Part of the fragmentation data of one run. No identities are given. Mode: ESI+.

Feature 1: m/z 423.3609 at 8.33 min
<pre>
107.061=0.444
109.100=0.477
111.120=0.477
149.129=0.484
163.146=0.856
175.148=0.451
180.988=1.000
189.162=0.484
191.180=0.458
205.197=0.836
215.185=0.536
217.192=0.686
219.180=0.536
219.219=0.444
231.170=0.595
233.185=0.497
245.220=0.680
259.217=0.510
260.259=0.451
406.368=0.431
421.228=0.458
421.345=0.444
</pre>

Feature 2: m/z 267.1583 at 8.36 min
<pre>
151.109=0.269
155.051=0.331
175.109=0.086
238.164=0.208
265.151=0.233
267.155=1.000
</pre>

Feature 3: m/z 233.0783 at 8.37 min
<pre>
192.080=0.068
233.079=1.000
</pre>

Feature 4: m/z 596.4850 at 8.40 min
<pre>
135.085=0.086
163.076=0.076
170.118=0.094
240.147=0.090
240.196=1.000
241.201=0.166
261.103=0.080
278.216=0.118
279.224=0.078
283.223=0.078
314.157=0.090
314.225=0.110
339.306=0.117
341.304=0.095
357.215=0.080
577.443=0.094
578.470=0.391
579.476=0.315
580.476=0.137
593.431=0.168
594.378=0.089
594.434=0.123
</pre>

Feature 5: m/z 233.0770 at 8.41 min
<pre>
232.973=0.071
233.000=0.278
233.069=1.000
233.122=0.139
</pre>

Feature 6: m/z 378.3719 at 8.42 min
<pre>
95.089=0.135
97.104=0.292
170.143=0.107
175.133=0.137
178.131=0.157
198.056=0.122
226.212=0.109
235.190=0.084
247.232=0.132
248.151=0.094
251.047=0.084
255.287=0.081
259.091=0.091
360.297=0.124
362.378=0.046
378.371=1.000
</pre>

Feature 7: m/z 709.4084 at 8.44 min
<pre>
185.123=0.052
212.162=0.090
226.174=0.051
227.127=0.116
240.194=0.083
251.113=0.050
337.080=0.063
337.105=0.042
365.134=0.103
453.246=0.065
483.391=0.048
521.183=0.048
521.363=0.056
579.279=0.045
595.286=0.042
651.335=0.081
652.338=0.049
653.355=0.052
693.473=0.056
707.394=0.670
707.506=0.068
709.412=1.000
</pre>

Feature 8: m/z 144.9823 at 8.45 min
<pre>
121.967=1.000
122.973=0.124
144.986=0.521
</pre>

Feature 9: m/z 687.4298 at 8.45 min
<pre>
81.070=0.288
179.037=0.384
221.003=0.397
229.141=0.384
251.018=0.274
280.012=0.312
295.006=0.558
297.020=1.000
315.034=0.490
337.110=0.490
383.201=0.404
425.143=0.531
428.145=0.356
481.193=0.366
483.216=0.527
537.272=0.394
613.363=0.901
614.354=0.315
685.441=0.544
685.489=0.425
685.519=0.442
687.438=0.507
</pre>

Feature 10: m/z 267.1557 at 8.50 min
<pre>
249.185=0.084
267.156=1.000
</pre>

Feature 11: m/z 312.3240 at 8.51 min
<pre>
130.123=0.052
149.066=0.029
189.102=0.022
211.146=0.028
233.229=0.044
240.241=0.037
243.146=0.055
256.266=0.032
270.278=0.035
292.294=0.028
293.215=0.039
295.227=0.025
302.178=0.013
312.324=1.000
</pre>

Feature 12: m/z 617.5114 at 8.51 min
<pre>
95.077=0.101
159.115=0.096
227.184=0.083
259.206=0.112
261.232=0.115
273.207=0.089
311.167=0.100
319.232=0.180
335.223=0.231
413.319=0.093
413.980=0.169
506.426=0.085
519.344=0.090
525.467=0.112
599.491=0.093
599.529=0.146
600.494=0.109
615.405=0.198
615.456=0.288
615.494=0.341
615.583=0.112
617.518=1.000
</pre>

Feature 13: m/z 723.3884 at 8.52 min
<pre>
113.068=0.256
156.122=0.184
173.114=0.195
175.142=0.197
226.183=1.000
240.195=0.667
248.152=0.179
300.224=0.229
313.272=0.301
399.301=0.173
407.319=0.237
467.283=0.173
470.257=0.181
470.292=0.323
470.331=0.320
480.277=0.179
538.442=0.205
720.452=0.360
720.495=0.261
721.440=0.285
721.507=0.686
723.384=0.653
</pre>

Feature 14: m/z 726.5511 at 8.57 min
<pre>
161.128=0.348
215.183=0.433
228.131=0.368
240.145=0.318
240.194=0.557
241.084=0.363
245.134=0.353
255.155=0.428
278.156=0.363
337.106=0.443
338.335=0.353
400.046=0.318
427.299=0.303
427.345=0.428
452.301=0.313
470.315=0.323
706.551=0.343
723.383=0.711
723.524=0.363
724.393=0.313
724.514=0.602
726.556=1.000
</pre>

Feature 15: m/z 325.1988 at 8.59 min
<pre>
158.141=0.057
251.260=0.069
256.210=0.045
256.226=0.072
256.264=0.124
264.997=0.065
269.099=0.053
284.164=0.022
307.290=0.059
325.195=1.000
</pre>

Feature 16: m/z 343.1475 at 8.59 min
<pre>
105.034=0.183
106.966=0.028
163.032=0.065
163.075=1.000
164.069=0.056
174.099=0.080
271.267=0.102
281.274=0.044
285.300=0.072
286.308=0.077
297.330=0.137
304.723=0.029
308.269=0.075
340.360=0.106
341.236=0.056
341.285=0.074
341.314=0.072
341.350=0.236
</pre>

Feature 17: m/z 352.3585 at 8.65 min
<pre>
97.102=0.030
157.134=0.038
171.158=0.024
179.138=0.034
184.168=0.029
190.087=0.026
198.169=0.031
222.039=0.020
226.218=0.026
233.179=0.012
247.245=0.040
254.174=0.020
284.287=0.026
297.292=0.023
334.302=0.026
352.353=1.000
</pre>

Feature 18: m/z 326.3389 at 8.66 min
<pre>
109.062=0.041
158.142=0.026
159.018=0.021
209.058=0.017
256.260=0.151
257.267=0.035
297.982=0.011
307.210=0.033
320.971=0.018
324.326=0.036
326.341=1.000
</pre>

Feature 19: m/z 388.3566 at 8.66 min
<pre>
97.100=0.109
105.069=0.290
109.104=0.134
122.097=0.130
157.064=0.139
166.087=0.118
173.128=0.095
326.329=0.059
348.325=0.055
368.225=0.088
368.334=0.097
384.368=0.109
386.331=0.359
388.353=1.000
</pre>

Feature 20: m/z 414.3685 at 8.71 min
<pre>
105.054=0.099
119.087=0.182
168.099=0.199
212.058=0.045
301.132=0.126
303.187=0.086
352.371=0.088
353.280=0.091
354.371=1.000
355.344=0.232
355.384=0.227
359.231=0.088
359.261=0.104
368.909=0.045
376.347=0.151
376.373=0.081
385.303=0.169
394.258=0.114
395.364=0.099
409.907=0.071
412.175=0.121
412.326=0.146
</pre>

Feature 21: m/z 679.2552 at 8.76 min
<pre>
149.135=0.097
211.143=0.081
215.069=0.094
220.226=0.078
245.131=0.090
263.241=0.082
326.320=0.103
337.105=0.460
349.232=0.082
365.133=1.000
366.133=0.322
367.119=0.077
367.145=0.156
421.265=0.085
439.196=0.086
663.438=0.166
664.490=0.162
675.521=0.080
676.380=0.107
677.443=0.103
677.487=0.232
677.565=0.107
</pre>

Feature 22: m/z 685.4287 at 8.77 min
<pre>
109.094=0.107
109.107=0.132
141.093=0.088
170.109=0.111
193.128=0.116
231.156=0.122
237.112=0.098
354.165=0.095
355.283=0.208
372.206=0.109
405.211=0.104
411.279=0.127
412.242=0.129
447.298=0.115
462.283=0.093
466.362=0.106
497.280=0.159
526.400=0.093
606.480=0.089
683.466=0.127
683.562=0.156
685.425=1.000
</pre>

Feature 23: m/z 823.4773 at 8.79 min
<pre>
115.076=0.033
173.111=0.035
175.131=0.063
198.104=0.029
277.209=0.031
357.019=0.031
390.248=0.030
399.284=0.032
581.224=0.034
637.300=0.075
693.312=0.071
693.342=0.066
767.389=0.042
767.440=0.030
768.410=0.039
819.577=0.049
820.506=0.031
820.589=0.062
821.464=0.193
821.546=0.073
821.605=0.050
823.472=1.000
</pre>

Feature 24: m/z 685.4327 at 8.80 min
<pre>
126.012=0.097
169.104=0.095
175.126=0.073
195.016=0.081
306.241=0.072
327.220=0.103
337.251=0.080
341.269=0.078
341.313=0.077
343.203=0.084
351.259=0.077
370.196=0.076
386.284=0.072
429.227=0.091
440.302=0.091
493.358=0.084
517.611=0.089
668.512=0.077
682.510=0.143
683.525=0.118
683.554=0.100
685.423=1.000
</pre>

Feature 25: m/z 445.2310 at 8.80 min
<pre>
125.130=0.184
136.121=0.190
139.922=0.138
170.105=0.261
194.188=0.163
199.170=0.120
206.159=0.120
210.143=0.196
233.090=0.190
315.094=0.178
316.098=0.135
346.166=0.132
375.124=0.120
389.168=0.350
390.971=0.126
400.344=0.144
427.309=0.150
428.375=0.196
429.084=0.144
443.249=0.147
443.324=1.000
443.385=0.294
</pre>

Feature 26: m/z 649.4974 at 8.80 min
<pre>
97.101=0.097
119.086=0.099
165.125=0.099
172.067=0.104
195.131=0.104
228.170=0.126
229.146=0.098
261.154=0.092
278.214=0.095
291.192=0.112
313.261=0.101
337.101=1.000
338.108=0.138
339.277=0.158
350.306=0.102
351.264=0.108
352.248=0.107
634.484=0.141
646.462=0.159
647.421=0.232
647.492=0.989
649.502=0.586
</pre>

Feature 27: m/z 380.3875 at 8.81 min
<pre>
113.007=0.195
156.140=0.513
170.153=1.000
184.157=0.637
184.173=0.584
212.194=0.451
215.141=0.566
254.215=0.248
254.248=0.513
266.285=0.495
296.306=0.327
297.275=0.381
302.306=0.354
324.321=0.495
377.743=0.124
378.383=0.221
</pre>

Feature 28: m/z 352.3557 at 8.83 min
<pre>
97.094=0.053
100.121=0.045
107.087=0.069
152.097=0.043
156.144=0.033
158.135=0.042
173.135=0.055
188.990=0.037
205.190=0.040
213.168=0.028
226.202=0.039
247.240=0.042
254.235=0.019
279.225=0.036
284.269=0.042
284.290=0.042
310.365=0.030
333.205=0.041
348.905=0.023
350.326=0.109
350.348=0.074
352.354=1.000
</pre>

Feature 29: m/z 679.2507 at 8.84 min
<pre>
113.093=0.070
189.097=0.055
207.174=0.061
229.143=0.059
238.106=0.070
337.091=0.295
338.090=0.091
365.141=1.000
366.139=0.218
377.222=0.058
377.268=0.053
383.136=0.106
387.101=0.058
424.318=0.061
495.267=0.059
507.379=0.083
547.462=0.061
570.319=0.061
663.470=0.116
675.528=0.179
676.506=0.252
677.505=0.101
</pre>

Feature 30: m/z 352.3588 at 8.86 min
<pre>
83.089=0.071
97.067=0.058
109.098=0.064
156.133=0.067
170.147=0.033
184.171=0.046
218.197=0.037
227.197=0.046
240.055=0.031
249.155=0.073
282.253=0.044
284.301=0.066
333.179=0.027
333.276=0.048
350.188=0.068
350.300=0.040
350.349=0.037
352.358=1.000
</pre>

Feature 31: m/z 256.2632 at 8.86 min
<pre>
177.156=0.216
219.199=0.199
256.267=1.000
</pre>

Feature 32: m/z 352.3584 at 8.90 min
<pre>
115.102=0.056
193.115=0.020
234.133=0.056
240.217=0.048
271.704=0.036
282.285=0.052
284.305=0.031
333.178=0.044
333.203=0.063
333.295=0.141
334.206=0.039
334.310=0.046
350.209=0.046
350.301=0.055
350.332=0.042
350.364=0.038
352.355=1.000
</pre>

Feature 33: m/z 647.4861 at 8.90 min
<pre>
121.058=0.063
140.089=0.062
168.184=0.067
185.154=0.061
193.110=0.055
283.184=0.061
283.206=0.065
285.000=0.058
297.258=0.064
305.198=0.068
325.240=0.085
335.219=0.092
336.227=0.061
337.099=0.332
355.268=0.116
366.167=0.054
370.229=0.063
391.194=0.058
391.262=0.071
644.482=0.055
645.484=0.092
647.482=1.000
</pre>

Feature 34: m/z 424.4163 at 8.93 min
<pre>
95.073=0.174
109.103=0.312
135.987=0.099
154.083=0.116
161.104=0.138
180.991=0.652
181.995=0.094
186.158=0.254
186.185=1.000
190.164=0.155
199.001=0.149
237.047=0.238
284.336=0.116
293.114=0.099
293.234=0.105
298.031=0.130
349.177=0.102
365.113=0.099
367.163=0.135
422.342=0.146
422.385=0.185
424.415=0.727
</pre>

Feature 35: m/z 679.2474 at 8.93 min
<pre>
127.083=0.082
152.102=0.077
198.144=0.083
267.148=0.080
279.208=0.076
328.333=0.075
337.031=0.075
337.104=0.625
338.077=0.175
338.108=0.232
339.110=0.079
362.312=0.073
365.137=1.000
366.130=0.279
398.301=0.078
551.325=0.076
663.415=0.073
663.479=0.073
675.509=0.102
676.527=0.146
677.429=0.120
677.471=0.082
</pre>

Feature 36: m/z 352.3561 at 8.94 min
<pre>
88.112=0.157
109.098=0.109
191.175=0.064
212.177=0.183
212.205=0.152
222.040=0.029
224.195=0.109
226.220=0.157
235.813=0.043
284.303=0.057
289.140=0.102
309.116=0.069
310.257=0.093
334.310=0.129
348.364=0.069
350.306=0.090
350.344=0.100
352.353=1.000
</pre>

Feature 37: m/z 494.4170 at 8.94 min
<pre>
152.154=0.049
168.086=0.063
169.100=0.050
170.121=0.048
180.101=0.069
186.183=0.047
210.126=0.054
210.150=0.050
210.189=0.063
238.105=0.064
238.182=1.000
238.231=0.059
239.187=0.112
256.170=0.047
256.193=0.133
325.812=0.051
351.367=0.048
353.300=0.061
409.318=0.072
476.376=0.097
476.416=0.127
491.387=0.061
</pre>

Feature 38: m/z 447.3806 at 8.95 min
<pre>
82.989=0.296
86.093=0.177
135.075=0.139
139.006=0.201
149.022=0.163
163.051=0.151
168.122=0.145
179.059=0.139
195.107=0.118
202.107=0.133
205.100=0.121
209.154=0.183
214.994=0.118
239.152=0.121
245.146=0.166
315.059=0.142
322.239=0.151
371.157=0.157
445.132=0.172
445.227=0.684
445.339=0.234
447.384=1.000
</pre>

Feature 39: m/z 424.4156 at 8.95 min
<pre>
80.944=0.143
158.163=0.147
162.970=0.145
180.991=1.000
181.993=0.137
186.187=0.413
189.164=0.061
197.132=0.097
198.996=0.061
207.221=0.097
237.053=0.192
239.066=0.156
265.114=0.112
293.112=0.143
311.139=0.349
324.322=0.101
355.358=0.065
367.188=0.347
368.209=0.116
391.333=0.099
422.334=0.133
424.413=0.183
</pre>

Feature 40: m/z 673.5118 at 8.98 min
<pre>
86.094=0.515
109.101=0.418
115.081=0.410
165.114=0.381
229.091=0.373
283.236=0.418
292.214=0.448
297.212=0.604
297.286=0.485
299.276=0.433
335.225=0.918
365.152=0.403
377.307=0.433
378.290=0.396
381.295=0.366
397.279=0.508
466.287=0.396
637.456=0.373
657.464=0.448
671.438=0.440
671.486=1.000
671.533=0.746
</pre>

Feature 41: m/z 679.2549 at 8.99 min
<pre>
142.126=0.055
172.108=0.072
193.118=0.064
196.159=0.071
199.160=0.056
241.137=0.061
252.192=0.057
257.179=0.071
258.212=0.064
319.283=0.055
337.103=0.631
338.113=0.110
365.131=1.000
366.117=0.279
366.144=0.360
396.295=0.060
412.339=0.061
551.336=0.061
643.508=0.057
675.453=0.067
676.516=0.116
677.489=0.089
</pre>

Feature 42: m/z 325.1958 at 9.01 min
<pre>
127.111=0.067
135.069=0.069
195.139=0.065
209.133=0.046
239.156=0.056
256.270=0.064
273.173=0.071
290.738=0.035
307.140=0.094
307.205=0.068
319.810=0.024
323.163=0.072
323.191=0.111
323.286=0.049
325.198=1.000
</pre>

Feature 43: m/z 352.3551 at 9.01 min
<pre>
101.066=0.536
151.048=0.774
170.152=0.690
189.096=0.643
212.205=0.679
245.221=0.476
268.938=0.476
282.272=0.440
333.285=0.714
336.278=0.464
350.283=0.214
350.336=1.000
</pre>

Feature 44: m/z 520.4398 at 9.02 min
<pre>
99.082=0.130
137.100=0.090
168.088=0.134
221.155=0.106
238.129=0.122
238.181=1.000
239.164=0.158
239.187=0.455
242.204=0.102
249.109=0.094
253.223=0.138
256.123=0.088
256.192=0.190
257.179=0.229
286.243=0.104
293.174=0.086
334.185=0.090
392.287=0.098
420.270=0.096
501.415=0.148
502.430=0.156
518.408=0.096
</pre>

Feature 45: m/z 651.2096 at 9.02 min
<pre>
95.086=0.045
123.121=0.046
149.057=0.035
226.168=0.035
252.093=0.042
293.188=0.036
337.038=0.088
337.102=1.000
338.108=0.163
341.300=0.054
355.291=0.038
367.249=0.057
383.310=0.037
397.221=0.044
467.348=0.043
507.401=0.042
631.489=0.037
634.472=0.093
648.500=0.111
649.469=0.089
649.511=0.060
649.573=0.035
</pre>

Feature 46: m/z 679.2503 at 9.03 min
<pre>
123.123=0.059
170.145=0.051
177.067=0.052
213.087=0.045
242.188=0.055
257.193=0.070
261.160=0.052
337.103=0.476
338.060=0.059
338.105=0.077
340.126=0.058
364.312=0.050
365.046=0.066
365.133=1.000
366.135=0.316
427.296=0.047
646.372=0.057
663.438=0.052
676.522=0.073
677.364=0.060
677.402=0.117
677.498=0.109
</pre>

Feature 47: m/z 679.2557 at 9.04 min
<pre>
107.084=0.038
124.093=0.038
175.134=0.050
185.078=0.042
241.202=0.047
249.156=0.038
263.233=0.042
337.052=0.078
337.107=0.352
338.098=0.155
339.102=0.045
365.058=0.042
365.136=1.000
366.141=0.169
367.120=0.049
399.310=0.049
463.371=0.040
676.436=0.054
676.495=0.099
676.559=0.048
677.460=0.064
677.537=0.044
</pre>

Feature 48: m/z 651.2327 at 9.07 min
<pre>
95.084=0.073
137.133=0.051
145.107=0.041
146.107=0.039
171.094=0.040
215.140=0.042
225.071=0.043
238.218=0.039
257.132=0.039
277.212=0.073
337.104=1.000
338.105=0.134
339.108=0.050
339.258=0.053
355.253=0.036
371.209=0.040
389.258=0.042
411.350=0.057
613.474=0.043
632.490=0.066
648.475=0.078
649.492=0.131
</pre>

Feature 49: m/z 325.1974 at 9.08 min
<pre>
110.100=0.089
193.115=0.069
213.037=0.043
216.185=0.037
256.192=0.082
256.225=0.087
256.273=0.053
257.263=0.047
267.143=0.042
280.231=0.059
310.861=0.045
323.153=0.012
323.242=0.071
325.195=1.000
</pre>

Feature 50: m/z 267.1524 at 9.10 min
<pre>
113.054=0.677
122.085=0.794
127.082=0.971
167.112=0.559
223.187=0.721
227.139=1.000
238.126=0.221
251.199=0.485
265.138=0.500
</pre>

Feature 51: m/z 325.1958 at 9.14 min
<pre>
115.114=0.091
156.986=0.050
169.170=0.095
183.098=0.031
213.048=0.095
242.191=0.066
265.247=0.066
307.203=0.172
325.193=1.000
</pre>

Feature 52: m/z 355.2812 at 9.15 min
<pre>
118.086=0.111
147.060=0.109
249.154=0.052
279.240=0.073
353.240=0.099
353.335=0.124
353.361=0.239
355.279=1.000
</pre>

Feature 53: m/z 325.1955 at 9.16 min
<pre>
190.804=0.217
209.151=0.265
213.041=0.542
256.270=0.301
257.258=0.651
289.294=0.590
291.196=0.398
323.143=0.494
323.302=1.000
</pre>

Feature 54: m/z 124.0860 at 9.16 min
<pre>
123.044=0.016
123.091=0.015
124.035=0.028
124.058=0.110
124.086=1.000
</pre>

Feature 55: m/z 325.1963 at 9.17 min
<pre>
98.985=0.136
121.077=0.117
156.101=0.090
173.123=0.160
187.147=0.085
211.039=0.117
223.128=0.132
254.233=0.040
268.264=0.104
305.237=0.102
306.177=0.102
323.198=0.111
325.197=1.000
</pre>

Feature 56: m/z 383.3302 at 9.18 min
<pre>
157.100=0.451
161.092=0.817
207.206=0.427
212.243=0.219
240.225=0.476
247.234=0.488
248.249=0.451
263.226=0.488
307.253=0.549
312.323=1.000
321.325=0.488
322.813=0.329
329.180=0.415
339.342=0.476
342.183=0.390
359.148=0.683
363.290=0.378
380.913=0.537
381.217=0.561
</pre>

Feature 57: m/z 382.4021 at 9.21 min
<pre>
137.102=0.881
165.138=1.000
184.174=0.881
238.057=0.627
245.200=0.779
247.248=0.864
277.218=0.830
295.225=0.610
313.343=0.881
327.267=0.492
338.323=0.203
359.084=0.508
380.356=0.441
</pre>

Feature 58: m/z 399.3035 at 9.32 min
<pre>
97.107=0.432
145.011=0.253
170.969=0.368
199.074=1.000
261.103=0.484
337.817=0.253
339.131=0.358
379.396=0.158
397.309=0.316
397.351=0.474
</pre>

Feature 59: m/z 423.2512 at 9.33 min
<pre>
97.104=0.149
152.991=0.240
163.011=0.109
175.145=0.357
180.988=0.724
198.996=0.113
210.066=0.231
227.199=0.181
237.049=0.299
311.127=0.330
329.267=0.109
335.309=0.100
337.060=0.127
349.165=0.407
352.133=0.181
367.127=0.109
367.196=0.077
399.382=0.072
407.341=0.190
421.219=0.158
421.405=0.199
423.245=1.000
</pre>

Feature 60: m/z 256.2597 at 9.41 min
<pre>
238.208=0.343
239.149=0.228
256.258=1.000
</pre>

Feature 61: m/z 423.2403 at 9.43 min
<pre>
134.986=0.203
151.100=0.128
152.972=0.133
180.991=1.000
205.188=0.138
237.061=0.074
270.215=0.103
282.254=0.146
283.242=0.095
294.064=0.100
294.123=0.077
311.124=0.095
311.738=0.054
321.135=0.149
349.171=0.090
365.127=0.141
367.171=0.097
399.969=0.036
421.310=0.049
</pre>

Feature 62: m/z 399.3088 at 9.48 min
<pre>
156.199=0.035
163.152=0.095
198.014=0.033
265.183=0.108
299.136=0.110
300.094=0.058
339.106=0.085
369.456=0.031
379.259=0.093
397.300=0.068
397.343=0.139
399.303=1.000
</pre>

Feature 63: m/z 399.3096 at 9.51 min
<pre>
101.090=0.192
122.040=0.215
161.135=0.120
178.106=0.138
215.154=0.052
236.056=0.138
247.927=0.054
312.252=0.203
337.103=0.060
361.962=0.086
397.299=0.103
397.341=0.080
397.390=0.140
399.310=1.000
</pre>

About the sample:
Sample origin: Homo sapiens
Mass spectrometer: maXis
Preparation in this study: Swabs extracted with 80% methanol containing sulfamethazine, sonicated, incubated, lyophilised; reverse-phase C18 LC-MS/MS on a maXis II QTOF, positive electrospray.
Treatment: decomposition of donor body outdoors
Extract: 80% methanol
Clinical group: deceased
Material: skin swab
Method: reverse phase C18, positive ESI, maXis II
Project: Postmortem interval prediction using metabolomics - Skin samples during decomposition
